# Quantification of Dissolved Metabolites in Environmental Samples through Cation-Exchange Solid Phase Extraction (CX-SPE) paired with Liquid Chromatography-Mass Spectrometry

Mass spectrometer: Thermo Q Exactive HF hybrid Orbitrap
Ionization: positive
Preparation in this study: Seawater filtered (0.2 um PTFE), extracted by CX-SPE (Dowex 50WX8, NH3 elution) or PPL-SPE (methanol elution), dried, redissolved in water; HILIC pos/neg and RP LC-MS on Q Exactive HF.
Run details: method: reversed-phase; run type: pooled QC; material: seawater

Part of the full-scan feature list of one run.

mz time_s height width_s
102.034 37 8.0e7 1
122.547 37 1.2e7 1
111.021 37 4.8e6 2
110.020 37 4.2e6 2
139.988 37 2.0e6 1
109.522 37 1.0e6 2
184.986 37 7.2e5 2
98.512 37 6.5e5 1
143.040 38 3.4e8 1
167.013 38 5.8e7 1
102.013 38 4.8e7 1
176.013 38 2.8e7 1
125.986 38 2.5e7 1
148.018 38 2.2e7 2
97.992 38 1.8e7 1
180.951 38 1.8e7 1
182.948 38 1.6e7 1
141.051 38 1.1e7 1
128.019 38 8.1e6 2
118.065 38 6.8e6 2
149.953 38 5.7e6 1
172.018 38 5.5e6 1
146.039 38 5.0e6 1
139.924 38 4.8e6 2
154.990 38 3.7e6 1
151.950 38 3.1e6 1
169.046 38 2.9e6 1
223.974 38 2.5e6 1
186.943 38 2.4e6 1
112.007 38 1.7e6 1
112.018 38 1.5e6 1
111.010 38 1.5e6 1
331.962 38 1.4e6 1
305.963 38 1.2e6 1
113.964 38 1.2e6 1
115.516 38 1.1e6 1
330.059 38 9.4e5 1
296.928 38 8.2e5 1
294.931 38 8.0e5 1
141.983 38 7.2e5 1
298.928 38 6.2e5 2
233.960 38 1.9e7 1
182.033 38 1.4e7 1
141.006 38 1.3e7 2
161.006 38 7.0e6 2
159.017 38 3.8e6 2
212.932 38 2.6e6 1
240.927 38 2.3e6 1
249.937 38 2.1e6 1
274.986 38 2.0e6 1
163.003 38 1.9e6 1
189.001 38 1.6e6 1
161.014 38 1.5e6 1
254.987 38 1.4e6 2
290.963 38 1.4e6 1
255.954 38 1.3e6 1
281.954 38 1.0e6 1
256.984 38 1.0e6 2
99.980 38 9.4e5 1
292.959 38 9.3e5 1
198.011 38 9.1e5 1
242.924 38 8.5e5 2
157.935 38 7.1e5 1
186.028 38 6.8e5 1
117.991 38 9.3e5 2
244.958 38 8.7e5 1
214.928 38 7.8e5 1
246.955 38 6.5e5 1
198.965 39 7.7e5 2
217.894 39 7.2e5 2
200.962 39 6.1e5 2
168.966 39 2.5e6 2
292.785 39 1.6e6 2
350.744 39 1.1e6 2
352.741 39 1.1e6 2
290.788 39 1.0e6 2
234.826 39 9.4e5 2
232.829 39 7.1e5 2
410.699 39 6.9e5 2
408.702 39 6.3e5 2
215.897 39 6.1e5 2
275.853 39 6.0e5 2
256.821 40 4.5e6 2
254.824 40 3.6e6 2
314.779 40 2.9e6 2
198.862 40 2.8e6 2
196.865 40 2.6e6 2
138.906 40 2.3e6 2
258.818 40 2.0e6 2
372.738 40 2.0e6 2
316.777 40 1.8e6 2
312.782 40 1.8e6 2
140.904 40 1.6e6 2
374.735 40 1.5e6 2
430.697 40 1.3e6 2
170.962 40 1.1e6 3
370.741 40 1.0e6 1
200.859 40 8.3e5 2
198.001 40 8.0e5 2
183.965 40 7.9e5 3
434.691 40 6.2e5 1
318.774 40 6.0e5 2
432.694 40 1.2e6 2
96.922 40 1.2e6 2
264.853 40 9.0e5 1
324.808 40 8.2e5 1
490.653 40 7.1e5 1
376.732 40 6.8e5 2
246.944 40 6.4e5 3
428.700 40 6.1e5 2
216.923 40 6.2e6 1
206.894 40 2.8e6 2
90.977 40 2.2e6 2
218.920 40 1.9e6 1
208.891 40 1.8e6 2
266.850 40 1.0e6 1
274.881 40 7.6e5 1
342.869 40 7.1e5 1
262.916 40 6.1e5 2
332.840 40 6.0e5 1
226.951 41 3.8e6 2
223.884 41 2.1e6 1
158.964 41 1.8e6 2
198.957 41 1.6e6 4
366.820 41 1.3e6 1
274.939 41 6.5e5 3
243.942 41 3.9e6 1
308.862 41 3.7e6 1
393.839 41 3.4e6 1
236.072 41 3.3e6 4
165.925 41 2.6e6 1
310.859 41 2.3e6 1
478.817 41 2.1e6 1
395.836 41 2.0e6 1
318.890 41 1.7e6 1
233.913 41 1.7e6 1
175.954 41 1.6e6 2
563.794 41 1.4e6 1
480.814 41 1.3e6 1
403.868 41 1.1e6 1
328.919 41 1.1e6 1
266.877 41 8.5e5 1
167.922 41 7.2e5 2
185.042 41 6.5e5 3
311.929 41 6.2e5 2
420.858 41 8.3e6 2
335.880 41 8.3e6 2
250.903 41 6.4e6 2
260.932 41 2.9e6 1
337.877 41 2.8e6 2
422.855 41 2.5e6 2
345.909 41 2.3e6 2
252.900 41 2.0e6 2
168.025 41 1.5e6 2
430.887 41 1.3e6 1
351.854 41 1.3e6 2
733.749 41 8.1e5 1
413.897 41 6.8e5 1
818.727 41 6.6e5 1
438.829 41 6.1e5 1
505.836 41 7.3e6 2
590.813 41 5.7e6 1
377.146 41 3.8e6 3
156.077 41 3.3e6 2
675.791 41 2.7e6 1
507.833 41 2.1e6 1
760.768 41 1.8e6 2
606.787 41 1.7e6 1
521.810 41 1.7e6 2
592.810 41 1.6e6 1
845.746 41 1.5e6 1
436.832 41 1.5e6 2
340.905 41 1.1e6 2
425.882 41 1.1e6 2
691.765 41 8.5e5 2
677.788 41 8.1e5 2
523.807 41 7.4e5 1
776.742 41 6.8e5 1
608.784 41 6.5e5 1
111.069 41 6.1e5 2
762.765 41 6.1e5 2
107.967 42 4.3e7 2
362.899 42 4.2e7 2
277.922 42 4.1e7 2
447.877 42 2.8e7 2
192.944 42 2.3e7 2
532.855 42 1.8e7 2
617.832 42 1.2e7 2
189.160 42 1.1e7 2
144.982 42 1.1e7 2
293.896 42 8.2e6 2
378.873 42 8.0e6 2
702.810 42 7.8e6 2
463.851 42 7.0e6 2
787.787 42 5.5e6 2
548.829 42 5.5e6 2
123.941 42 4.5e6 2
633.806 42 3.9e6 2
872.765 42 3.5e6 1
718.784 42 3.0e6 1
208.918 42 2.8e6 2
130.050 42 2.6e6 2
147.076 42 2.5e6 2
803.761 42 2.3e6 2
175.119 42 2.2e6 2
241.129 42 1.8e6 2
888.739 42 1.4e6 2
231.116 42 1.3e6 3
120.066 42 1.2e6 2
441.860 42 1.1e6 2
148.993 42 9.3e5 2
110.072 42 8.4e5 2
366.916 42 8.3e5 2
510.860 42 7.9e5 2
365.105 42 7.6e5 3
449.881 42 7.6e5 2
595.838 42 7.5e5 1
279.926 42 7.2e5 2
526.838 42 7.1e5 2
162.076 42 7.0e5 2
534.859 42 6.9e5 2
564.803 42 6.8e5 2
611.815 42 6.8e5 2
451.894 42 6.7e5 2
363.896 42 6.6e5 2
202.069 42 6.5e5 2
233.971 42 6.5e5 2
380.871 42 6.2e5 2
157.170 42 2.8e7 2
104.071 42 1.2e7 2
122.081 42 8.9e6 2
159.076 42 5.6e6 2
106.087 42 5.0e6 2
176.103 42 2.0e6 2
166.053 42 1.9e6 2
148.060 42 1.7e6 3
462.123 42 1.6e6 2
121.966 42 1.2e6 2
169.072 42 1.2e6 2
547.101 42 1.0e6 2
164.921 42 9.9e5 5
140.143 42 9.1e5 2
356.883 42 8.4e5 2
277.089 42 7.8e5 2
258.110 42 7.7e5 2
632.078 42 6.5e5 2
121.032 42 1.7e7 2
116.071 42 5.9e6 2
123.115 42 3.8e6 2
178.107 42 7.5e5 2
129.066 42 7.3e5 2
171.186 42 6.4e5 2
161.092 42 6.2e5 1
160.097 43 3.6e7 2
93.022 43 2.0e7 8
132.077 43 1.2e7 2
95.019 43 7.3e6 8
150.112 43 3.7e6 2
236.149 43 2.7e6 2
118.086 43 4.9e7 3
135.047 43 3.5e7 2
132.102 43 3.4e7 2
124.100 43 3.3e7 3
372.190 43 1.9e6 4
123.097 43 7.5e5 2
162.112 43 4.8e7 3
104.107 43 4.2e7 2
105.111 43 2.1e6 2
148.114 43 1.4e6 2
269.125 44 7.9e5 2
185.944 44 7.2e5 2
216.085 44 3.3e6 201
212.074 44 2.2e6 14
252.108 44 9.0e5 3
126.983 44 6.9e5 5
143.081 44 3.9e7 4
102.092 44 2.3e6 10
179.074 44 1.5e6 3
193.155 44 1.4e6 2
199.168 44 1.0e6 2
256.080 45 4.3e6 2
151.144 45 3.0e6 2
117.049 45 1.8e6 3
126.137 45 2.2e6 3
148.097 45 1.4e6 4
114.092 45 6.0e5 8
214.090 45 7.9e7 192
158.027 45 4.3e6 177
141.001 45 2.5e6 188
216.142 45 1.5e6 2
183.016 45 6.0e5 4
307.083 46 7.8e5 2
204.044 46 7.6e5 4
290.135 46 4.3e6 2
130.086 46 1.3e6 6
118.032 46 8.5e5 2
181.011 46 1.7e8 5
146.117 46 3.2e7 3
179.005 46 1.4e7 5
184.003 46 3.2e6 5
160.987 46 1.3e6 6
225.029 46 8.0e5 7
158.003 47 1.4e7 8
148.018 47 5.0e6 7
180.008 47 3.4e6 5
199.029 47 1.7e6 8
138.973 47 8.7e5 2
102.055 47 6.6e5 4
143.040 47 1.7e7 4
120.024 47 1.6e7 6
127.073 47 1.3e7 3
130.008 47 8.7e6 7
112.051 47 5.1e6 5
102.013 47 4.0e6 5
176.013 47 3.1e6 9
171.034 47 2.0e6 7
267.139 47 1.8e6 3
118.123 47 1.4e6 3
298.097 47 1.3e6 2
399.145 47 9.6e5 2
198.001 47 9.0e5 4
123.041 47 7.8e5 7
244.093 47 2.5e6 3
110.020 47 1.1e6 7
136.994 47 8.8e5 3
150.058 47 6.9e5 5
193.029 47 6.3e5 3
126.066 48 1.3e7 3
188.062 48 6.1e5 7
375.038 48 1.7e6 3
97.040 48 9.4e5 3
138.055 48 4.0e6 5
102.034 48 2.3e6 7
141.047 48 8.8e5 4
237.031 48 8.8e5 4
140.082 48 8.3e5 4
352.059 48 7.8e5 4
353.056 49 2.6e7 4
150.014 49 9.2e5 9
348.070 49 1.1e6 4
130.050 49 6.8e5 2
96.045 49 2.0e6 3
182.015 49 8.1e5 2
248.032 50 6.5e5 5
124.040 50 2.2e6 5
144.102 51 3.4e6 8
98.512 51 7.1e5 8
158.961 51 6.1e5 7
167.013 51 2.7e6 8
125.986 51 2.6e6 8
154.990 51 1.1e6 8
129.052 51 6.0e5 7
139.018 51 7.5e5 7
143.997 52 1.5e6 8
116.107 52 7.5e5 7
141.074 53 1.0e8 3
142.080 53 3.2e7 3
189.123 53 4.8e6 3
97.084 53 7.3e5 3
281.140 53 6.5e5 2
163.056 53 1.4e6 2
210.058 53 6.4e5 183
146.118 53 2.1e7 2
167.093 53 5.4e6 1
214.029 53 1.6e6 5
232.040 53 1.1e6 5
231.116 53 1.0e6 162
364.065 53 7.7e5 2
95.050 54 5.4e6 176
158.997 54 2.6e6 2
120.056 54 2.2e6 1
133.099 54 2.1e6 2
191.013 54 1.6e6 3
160.133 54 8.4e5 2
145.008 54 7.7e5 4
200.023 54 6.4e5 3
204.123 54 5.6e7 2
116.071 54 2.4e7 2
171.084 54 2.0e7 1
153.074 54 2.0e7 1
132.102 54 1.3e7 2
193.089 54 7.0e6 2
307.083 54 3.7e6 1
247.039 54 3.6e6 2
230.048 54 3.2e6 2
243.018 54 3.0e6 2
182.012 54 2.8e6 3
201.066 54 1.9e6 2
163.018 54 1.6e6 3
172.088 54 1.6e6 1
154.077 54 1.6e6 1
265.050 54 1.5e6 2
131.070 54 1.3e6 2
131.018 54 1.1e6 1
98.060 54 1.1e6 2
140.986 54 1.0e6 2
229.029 54 8.7e5 2
100.516 54 8.4e5 2
195.027 54 8.3e5 2
177.007 54 8.1e5 2
